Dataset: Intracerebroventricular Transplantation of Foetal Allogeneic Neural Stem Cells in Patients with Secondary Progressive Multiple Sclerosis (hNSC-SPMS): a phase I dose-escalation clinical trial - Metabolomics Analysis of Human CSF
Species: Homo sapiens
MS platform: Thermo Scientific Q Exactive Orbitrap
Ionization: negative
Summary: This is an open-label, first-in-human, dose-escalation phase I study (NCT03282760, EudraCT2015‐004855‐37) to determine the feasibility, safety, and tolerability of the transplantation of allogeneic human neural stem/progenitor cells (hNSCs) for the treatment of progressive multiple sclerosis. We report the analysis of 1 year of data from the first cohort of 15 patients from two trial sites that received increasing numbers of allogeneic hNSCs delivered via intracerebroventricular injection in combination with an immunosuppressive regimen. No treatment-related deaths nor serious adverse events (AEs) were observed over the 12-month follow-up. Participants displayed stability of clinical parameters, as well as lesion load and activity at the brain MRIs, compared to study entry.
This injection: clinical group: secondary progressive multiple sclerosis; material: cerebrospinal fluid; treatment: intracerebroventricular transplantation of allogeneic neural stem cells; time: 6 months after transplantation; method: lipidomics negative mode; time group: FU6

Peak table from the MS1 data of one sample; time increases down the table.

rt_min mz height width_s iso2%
1.99 211.0635 5.6e4 4 -
1.99 210.0703 4.3e4 5 -
1.99 470.0886 4.3e4 4 -
1.99 169.0337 3.9e4 4 -
1.99 179.0193 3.6e4 4 -
1.99 147.0292 3.0e4 3 -
1.99 389.2912 3.0e4 6 -
1.99 455.0713 2.9e4 5 -
1.99 527.0203 2.7e4 4 -
1.99 279.1640 2.6e4 6 -
1.99 168.0188 2.5e4 4 -
1.99 158.0813 2.4e4 49 -
1.99 195.0144 2.3e4 5 -
1.99 257.2397 2.3e4 27 -
1.99 151.9873 2.3e4 6 -
1.99 241.1193 2.2e4 11 -
1.99 233.1293 1.9e4 39 -
1.99 129.0545 1.7e4 7 -
1.99 237.0437 1.6e4 4 -
1.99 169.0861 1.5e4 29 -
2.00 522.0834 1.2e5 3 -
2.00 319.0335 1.2e5 3 -
2.00 419.0507 9.7e4 4 -
2.00 226.9866 9.3e4 4 -
2.00 523.0808 6.8e4 3 -
2.00 345.0320 6.7e4 3 -
2.00 509.0096 5.8e4 2 -
2.00 471.0659 5.7e4 4 -
2.00 595.1010 4.9e4 4 -
2.00 239.0232 4.6e4 10 -
2.00 247.0313 3.7e4 4 -
2.00 361.0812 3.1e4 7 -
2.00 308.1621 2.9e4 3 -
2.00 228.9659 2.8e4 4 -
2.00 360.9720 2.4e4 4 -
2.00 566.9560 2.2e4 7 -
2.00 453.0921 2.2e4 3 -
2.00 301.0318 1.8e4 5 -
2.00 281.1511 1.7e4 28 -
2.00 211.1700 1.4e4 9 -
2.00 208.0974 1.3e4 7 -
2.00 198.0766 1.1e4 10 -
2.01 317.0716 1.1e5 6 -
2.01 389.8783 1.1e5 3 -
2.01 159.9466 1.0e5 6 -
2.01 434.0672 1.0e5 3 -
2.01 479.1086 1.0e5 3 -
2.01 304.9646 1.0e5 3 -
2.01 165.2615 8.1e4 4 -
2.01 149.1985 6.2e4 5 -
2.01 457.0644 5.9e4 4 -
2.01 208.9756 5.8e4 3 -
2.01 313.6573 5.7e4 5 -
2.01 182.0816 5.6e4 74 -
2.01 302.9852 5.0e4 3 -
2.01 297.5819 4.8e4 4 -
2.01 137.0264 4.1e4 7 -
2.01 473.1089 4.1e4 3 -
2.01 509.0643 4.1e4 3 -
2.01 232.9245 3.2e4 2 -
2.01 565.9567 3.1e4 4 -
2.01 507.1389 3.0e4 4 -
2.01 431.0876 3.0e4 3 -
2.01 287.0447 3.0e4 4 -
2.01 221.1544 3.0e4 16 -
2.01 578.3467 2.9e4 4 -
2.01 397.0663 2.8e4 6 -
2.01 493.1242 2.8e4 6 -
2.01 284.1619 2.6e4 32 -
2.01 279.1715 2.6e4 6 -
2.01 284.9918 2.5e4 9 -
2.01 264.9820 2.4e4 6 -
2.01 474.1102 2.4e4 2 -
2.01 229.1091 2.1e4 10 -
2.01 329.0215 2.0e4 18 -
2.01 235.1450 2.0e4 20 -
2.01 222.6827 1.7e4 7 -
2.01 347.0119 1.6e4 3 -
2.01 249.1243 1.6e4 11 -
2.02 388.2719 7.5e4 3 -
2.02 179.9062 6.5e4 6 -
2.02 164.8173 5.5e4 4 -
2.02 173.0242 5.2e4 4 -
2.02 312.4981 5.0e4 3 -
2.02 148.8175 4.5e4 5 -
2.02 296.5108 3.9e4 3 -
2.02 222.6787 3.1e4 3 -
2.02 434.3205 2.5e4 9 -
2.02 564.9559 2.1e4 7 -
2.02 158.8593 2.1e4 6 -
2.02 266.9624 1.8e4 4 -
2.02 231.1347 1.7e4 26 -
2.03 367.2126 5.0e4 6 -
2.03 283.9947 3.1e4 3 -
2.03 596.1018 2.7e4 7 -
2.03 417.2865 2.1e4 4 -
2.03 284.1700 1.5e4 28 -
2.03 519.1034 1.4e4 10 -
2.03 353.2008 3.4e4 4 -
2.03 349.0552 2.8e4 6 -
2.03 343.0524 1.6e4 8 -
2.03 377.0212 1.5e4 7 -
2.03 127.0001 1.3e4 3 -
2.04 397.2263 2.1e4 2 -
2.04 133.0494 1.8e4 5 -
2.04 288.1820 1.7e4 28 -
2.05 174.0012 1.6e4 10 -
2.05 281.0157 2.8e4 9 -
2.05 239.2015 2.4e4 13 -
2.05 701.3330 1.7e4 5 -
2.05 196.0973 1.5e4 8 -
2.05 129.0545 1.5e4 7 -
2.05 173.0712 1.4e4 3 -
2.05 168.0435 1.3e4 5 -
2.06 275.1515 1.8e4 6 -
2.06 489.0017 1.4e4 4 -
2.06 364.2856 1.3e4 5 -
2.07 519.2965 1.8e4 4 -
2.07 291.2005 5.8e4 11 -
2.07 315.0218 2.4e4 14 -
2.07 329.0734 1.9e4 6 -
2.07 247.1703 1.7e4 4 -
2.07 295.2280 1.6e4 3 -
2.08 156.0657 1.7e4 11 -
2.08 223.1085 1.5e4 10 -
2.08 238.8918 1.3e4 2 -
2.08 208.0974 1.2e4 6 -
2.09 126.9038 1.7e4 38 -
2.09 232.1091 1.4e4 4 -
2.09 185.0814 1.2e4 4 -
2.09 467.2868 1.1e4 4 -
2.09 165.0658 3.2e4 5 -
2.09 288.1818 1.5e4 7 -
2.09 162.0663 1.5e4 11 -
2.09 240.8706 1.3e4 6 -
2.09 250.1197 1.3e4 7 -
2.09 127.0500 1.1e4 4 -
2.10 283.2283 1.9e4 8 -
2.10 132.0555 1.3e4 5 -
2.10 187.0970 1.3e4 7 -
2.10 249.1356 1.2e4 7 -
2.10 526.2528 1.1e4 2 -
2.11 554.3467 6.4e4 4 -
2.11 311.0630 2.3e4 13 -
2.11 225.1605 1.7e4 6 -
2.11 301.1667 1.6e4 4 -
2.11 194.0816 1.3e4 5 -
2.11 195.0770 1.3e4 5 -
2.11 300.2627 1.3e4 7 -
2.11 473.2830 4.3e4 3 -
2.11 133.0396 1.3e4 5 -
2.11 168.0017 1.3e4 3 -
2.11 216.1139 1.3e4 3 -
2.11 238.1448 1.3e4 5 -
2.11 178.0866 1.1e4 4 -
2.12 259.1194 2.7e4 7 -
2.12 257.1509 1.8e4 9 -
2.12 174.0665 1.6e4 6 -
2.12 202.1080 1.5e4 8 -
2.12 313.2386 1.3e4 4 -
2.12 231.1430 1.1e4 3 -
2.12 232.1551 9.7e3 4 -
2.12 227.1287 9.7e3 2 -
2.13 156.8939 1.5e4 6 -
2.13 131.0603 1.0e4 3 -
2.14 327.0943 2.9e4 4 -
2.14 426.3231 1.4e4 5 -
2.15 293.1797 9.8e4 5 -
2.15 149.0596 1.5e4 4 -
2.15 600.1102 2.7e4 4 -
2.15 389.2911 2.4e4 2 -
2.15 172.9933 2.1e4 47 -
2.15 266.1512 1.7e4 8 -
2.15 185.0924 1.6e4 7 -
2.15 503.0312 1.4e4 3 -
2.16 580.3624 4.8e4 3 -
2.16 175.0969 1.5e4 8 -
2.16 222.6833 1.5e4 5 -
2.16 280.1669 1.3e4 5 -
2.16 144.1020 1.3e4 7 -
2.17 199.1333 4.8e4 120 -
2.17 313.6585 2.0e4 5 -
2.17 267.1353 2.0e4 9 -
2.17 197.1178 1.2e4 4 -
2.17 662.0565 5.4e4 2 -
2.17 603.0558 2.4e4 2 -
2.17 573.0906 2.2e4 4 -
2.17 375.1812 1.6e4 6 -
2.17 417.2863 1.5e4 5 -
2.17 255.1716 1.5e4 5 -
2.17 261.1356 1.5e4 5 -
2.18 635.0375 7.3e4 3 64
2.18 439.0686 6.5e4 2 -
2.18 523.1350 4.2e4 33 -
2.18 391.0202 3.5e4 3 -
2.18 407.0865 3.4e4 2 -
2.18 327.2334 3.3e4 2 -
2.18 232.9245 1.5e4 3 -
2.19 331.0527 1.1e5 3 -
2.19 333.1382 2.7e4 8 -
